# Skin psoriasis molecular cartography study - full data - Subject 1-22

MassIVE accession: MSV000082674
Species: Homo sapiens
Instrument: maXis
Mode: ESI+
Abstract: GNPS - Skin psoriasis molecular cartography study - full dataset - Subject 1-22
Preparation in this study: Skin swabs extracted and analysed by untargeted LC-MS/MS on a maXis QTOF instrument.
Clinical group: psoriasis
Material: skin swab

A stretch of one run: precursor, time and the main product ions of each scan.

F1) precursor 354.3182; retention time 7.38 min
97.0447:11 101.0420:12 105.0744:12 109.1034:12 113.0769:9 117.0709:18 147.0880:19 203.1920:10 250.8034:9 256.1636:10 269.2385:8 313.2937:13 314.2976:13 325.1895:8 331.3063:46 332.3105:19 349.3116:29 354.3170:100

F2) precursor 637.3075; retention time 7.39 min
113.1304:6 163.0141:5 230.0406:7 243.1553:6 245.1100:5 295.1076:7 337.0273:15 393.0794:12 394.0905:9 437.3285:5 469.1212:7 525.1821:14 581.2434:35 582.2387:11 583.2584:6 596.4138:6 635.4584:8 637.3042:100

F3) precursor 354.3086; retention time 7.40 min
97.0446:4 99.0626:4 100.0632:5 106.0702:4 117.0681:5 131.0853:9 147.0832:9 161.1021:6 187.0086:5 205.1575:4 233.0210:4 239.1626:5 261.2232:5 313.2966:18 314.2910:6 331.3056:100 332.3047:16 349.3185:9

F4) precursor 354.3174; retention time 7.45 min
95.0131:7 99.0764:7 101.0400:7 106.0368:8 129.0738:8 131.0947:7 135.0870:10 190.1752:7 253.2126:9 285.2616:7 295.2697:7 313.2879:12 319.3047:7 331.3023:100 332.3019:32 349.3154:12 350.3091:7 354.3175:86

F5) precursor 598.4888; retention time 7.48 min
100.1196:7 103.0733:5 113.1382:6 117.0922:6 133.0851:18 170.1095:5 173.1368:8 221.1377:10 259.1694:5 265.1554:8 299.3000:10 371.2299:13 429.2716:6 439.2789:5 581.4624:38 582.4762:16 583.4612:5 598.4956:100

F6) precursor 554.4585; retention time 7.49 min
89.0553:14 109.1000:5 127.1476:8 133.0838:20 141.1590:6 177.1136:17 210.1385:7 217.1053:6 221.1364:5 226.0693:7 327.2070:14 537.4399:38 538.4413:22 539.4352:6 539.4754:5 551.3745:6 552.3729:5 554.4644:100

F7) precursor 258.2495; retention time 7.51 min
83.0792:11 89.0533:23 95.0813:26 103.0765:39 111.1144:33 131.1102:24 139.1099:8 149.1299:26 159.1417:40 163.1510:24 179.1884:19 201.1757:23 258.2515:100

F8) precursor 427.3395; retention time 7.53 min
188.1504:5 207.1072:11 229.1973:9 245.2230:5 255.1155:6 309.2713:2 324.3213:7 333.2936:5 425.2000:7 425.3462:10 427.3459:100

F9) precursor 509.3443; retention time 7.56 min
91.0724:12 117.0897:8 133.0864:11 159.0808:11 163.0710:9 170.0359:9 177.1101:10 209.1486:10 243.1310:12 267.2033:8 283.1798:24 299.2999:8 308.2385:8 335.1494:10 493.4041:54 494.4135:12 507.3596:18 509.3470:100

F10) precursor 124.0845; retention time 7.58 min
122.0239:2 124.0866:100

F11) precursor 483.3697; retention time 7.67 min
99.0798:5 125.0940:5 125.1311:3 189.1100:16 190.1107:3 223.0998:3 227.1252:9 228.1239:4 265.1430:5 312.3023:4 321.2803:4 355.2004:4 423.3227:3 445.3503:4 468.3828:3 481.2492:3 481.3646:25 483.3683:100

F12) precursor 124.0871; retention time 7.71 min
83.0562:5 124.0869:100

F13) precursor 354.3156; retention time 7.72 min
93.0349:6 98.0465:6 101.0390:10 107.0462:6 113.0789:8 117.0731:8 135.0867:8 147.0799:5 183.0655:7 215.1045:6 215.1791:6 231.2159:7 267.0780:6 313.1417:6 313.2931:15 331.3030:100 332.3035:12 354.3168:94

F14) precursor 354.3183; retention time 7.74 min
99.0630:6 107.0830:6 115.0602:4 117.0732:6 131.0933:5 149.1039:5 161.1014:5 184.1079:4 193.1956:5 253.2916:5 296.2878:7 313.2927:18 314.2943:8 331.3044:100 332.3059:22 333.2928:9 349.2719:4 354.3166:99

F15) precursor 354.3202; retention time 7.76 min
81.0386:5 95.0151:8 99.0614:5 113.0773:7 114.0797:5 117.0712:5 125.1314:4 135.0803:5 147.0884:8 241.2030:5 313.2931:16 314.2969:4 331.3022:77 332.3049:33 333.3042:9 349.3141:14 350.3135:6 354.3194:100

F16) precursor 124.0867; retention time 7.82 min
124.0382:11 124.0858:100

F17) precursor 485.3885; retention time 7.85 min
161.0790:5 167.0958:6 173.1552:4 182.0931:5 209.1207:12 253.1351:4 342.3383:4 343.2465:6 358.2531:3 366.2046:3 370.1318:8 385.2325:3 386.2570:4 465.3453:7 466.4125:7 482.3924:5 483.3634:6 485.3814:100

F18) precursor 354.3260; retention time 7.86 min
101.0434:4 125.1326:8 130.0777:4 131.0878:7 141.1553:6 147.0877:7 153.1562:5 159.1244:5 253.2963:4 261.2367:6 292.1908:5 295.2652:5 313.2900:17 314.3022:17 331.3030:100 332.3021:15 335.2975:5 349.3124:15

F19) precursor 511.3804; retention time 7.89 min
81.0338:26 109.1026:44 119.0834:26 165.1664:26 175.1441:42 185.1340:25 187.1469:98 189.1687:63 190.1690:28 191.1805:37 203.1803:65 217.1966:42 249.1893:40 261.1797:26 263.1997:25 343.2605:30 451.3595:100 511.3727:75

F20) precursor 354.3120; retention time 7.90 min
95.0148:9 109.1019:6 117.0771:5 147.0780:7 155.0874:4 176.9779:5 197.1217:5 222.1347:4 271.2397:4 281.1432:4 293.2658:4 303.2692:5 313.2917:34 315.2890:4 319.2988:5 331.3022:100 332.3067:27 349.3200:10

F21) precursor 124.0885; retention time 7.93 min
123.0301:8 123.0791:7 124.0370:20 124.0862:100

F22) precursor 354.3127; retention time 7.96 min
97.0302:4 99.0608:7 107.0487:4 131.0915:4 139.1494:3 149.0992:6 158.9609:3 171.1195:4 206.1593:3 313.2873:10 314.3002:8 319.3043:4 330.8753:3 331.3032:100 332.3090:25 349.3100:9 351.3183:4 354.3179:84

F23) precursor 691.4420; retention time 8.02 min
122.9817:4 166.0728:4 181.1069:4 209.0773:19 225.0725:3 293.1823:4 355.1736:3 359.2254:4 377.2282:3 415.2254:4 503.3309:6 505.3515:6 561.4401:3 677.4257:5 677.4773:6 688.4791:3 689.4730:6 691.4444:100

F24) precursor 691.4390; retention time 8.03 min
171.1056:12 209.0789:17 227.1222:9 251.0899:5 303.0131:4 385.2922:5 397.2282:9 434.2155:6 435.1980:20 483.3656:7 485.3828:8 491.3208:5 505.3491:8 591.4298:6 627.4929:6 689.4275:10 689.4896:5 691.4395:100

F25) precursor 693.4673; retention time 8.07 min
211.0918:25 211.1312:19 227.1298:19 245.1315:28 351.2116:20 407.2368:19 419.3199:20 437.2086:54 438.2113:27 483.3772:51 505.3458:100 506.3603:52 509.3829:24 509.4195:20 525.3912:21 551.3958:25 690.4827:28 691.4718:80

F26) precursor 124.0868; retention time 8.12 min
123.0620:3 123.0941:5 124.0381:11 124.0859:100

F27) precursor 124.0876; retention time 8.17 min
123.0904:3 123.9468:2 124.0356:11 124.0865:100

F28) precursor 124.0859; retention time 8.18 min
123.8625:1 124.0376:12 124.0869:100 124.2894:2

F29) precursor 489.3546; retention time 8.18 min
193.1964:5 233.1169:53 291.2199:8 323.1158:5 326.2433:8 388.3490:5 401.2092:2 487.3472:11 489.3512:100

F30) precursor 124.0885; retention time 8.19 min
123.0916:4 124.0359:35 124.0857:100

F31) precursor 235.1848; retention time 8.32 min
86.0973:100 101.0610:40 179.1195:46

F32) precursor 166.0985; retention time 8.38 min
84.0439:4 124.0891:18 148.0789:11 150.0583:2 166.0983:100

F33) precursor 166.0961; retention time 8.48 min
124.0831:33 125.0683:4 125.0893:3 166.0961:100

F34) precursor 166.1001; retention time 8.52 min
124.0875:14 125.0710:3 125.0929:6 166.0966:100

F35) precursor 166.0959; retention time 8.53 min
85.0410:4 124.0869:26 125.0859:4 148.0840:4 166.0970:100

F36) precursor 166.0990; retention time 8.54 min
83.0556:4 124.0889:10 139.0975:3 141.1179:3 150.0696:3 166.0975:100

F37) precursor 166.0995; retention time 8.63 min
120.0815:3 124.0688:3 124.0871:19 125.0727:6 166.0981:100

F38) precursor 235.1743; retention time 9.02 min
86.0963:100

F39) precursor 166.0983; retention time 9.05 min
107.0606:3 124.0842:19 125.0720:3 166.0966:100

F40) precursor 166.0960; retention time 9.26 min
107.0498:3 124.0857:19 125.0697:6 149.0654:2 166.0963:100

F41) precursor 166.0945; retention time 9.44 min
80.9515:1 107.0108:3 124.0866:31 125.0853:5 148.0882:3 149.0762:4 164.1196:3 166.0984:100

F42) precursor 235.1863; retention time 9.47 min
86.0956:100 148.0093:22 168.0396:14

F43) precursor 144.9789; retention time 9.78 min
103.9519:3 104.0436:11 121.9665:32 122.0439:3 131.9579:5 144.9807:100
